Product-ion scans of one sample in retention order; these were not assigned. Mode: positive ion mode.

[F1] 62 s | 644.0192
large (over 15%): 644.0192
small (up to 15%): 392.8367 410.8578 430.8930 439.4503 466.8832 480.9149 500.7563 510.2411 528.7390 544.7624 563.7582 566.3827 574.2073

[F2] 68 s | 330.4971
large (over 15%): 209.8806 227.8840 237.8833 245.8943 246.8962 263.9078
small (up to 15%): 217.8948 223.8976 231.9854 236.9045 249.8917 271.8939 279.0950 323.2608

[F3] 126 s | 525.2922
large (over 15%): 525.2893
small (up to 15%): 346.1385 355.7996 372.8078 377.8589 393.1147 399.7866 425.4916 430.1195 444.4622 456.8190 462.9135 476.7890 492.8624

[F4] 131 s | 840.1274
large (over 15%): 644.0203 645.0179
small (up to 15%): 219.1028 284.8646 452.7793 508.7765 522.1052 679.1826 684.8928 710.6719 710.8078 745.7616 751.2028 751.3426

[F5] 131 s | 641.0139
large (over 15%): 311.1137 347.3374 376.2744 392.8387 428.8589 429.8590 432.8339 446.8785 447.8617 464.8832 488.8738 493.7769 511.0652 602.0413

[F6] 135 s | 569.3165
large (over 15%): 569.3169
small (up to 15%): 226.0718 339.0945 342.9247 389.7773 403.7903 426.7417 426.9656 438.1150 438.4486 446.8576 465.3856 479.9508 511.0364

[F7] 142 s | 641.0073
large (over 15%): 296.0431 332.8668 333.8677 368.8958 392.8465 401.3857 410.8436 412.8548 417.1959 428.8571 429.8557 446.8687 464.8812 498.0355

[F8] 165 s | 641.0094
large (over 15%): 379.0370 394.8482 410.8454 416.3110 419.3862 428.8524 446.8631 448.4896 451.1530 456.7623 464.8746 519.1381 602.0300 622.0387

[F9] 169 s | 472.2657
large (over 15%): 222.1497 315.1859 321.8412 346.2335 362.8927 374.1013 396.8536 412.8800 424.2828 432.1844 432.8702 441.1490 470.3318 472.2640

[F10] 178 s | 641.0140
large (over 15%): 243.0864 322.0777 374.8255 392.8352 394.8482 410.8417 428.8665 446.8680 454.3948 464.8768 518.0159 521.0571 531.5130 551.4333

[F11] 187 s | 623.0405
large (over 15%): 331.9567 393.9740 413.9772 415.9763 455.9918 475.9999 477.9959 540.0107 558.0181 623.0377
small (up to 15%): 269.9455 309.9572 351.9633 541.0195

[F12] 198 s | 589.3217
large (over 15%): 587.3080 589.3247
small (up to 15%): 256.8829 282.1598 302.8601 383.3557 390.3643 395.9256 407.3463 426.3073 451.5051 453.8786 484.2988 484.7950

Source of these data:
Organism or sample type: Cyanobacteria
Instrument: microTOF LC
Preparation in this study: Crude extracts and 75% and 100% MeOH fractions after C8 chromatography; analysed by LC-MS on a microTOF LC instrument.
Setting: freshwater
Material: culture extract
Method: microTOF LC
Study: Freshwater Cyanobacteria Crudes and Fractions University of Hawaii at Manoa
Tags: Freshwater Cyanobacteria
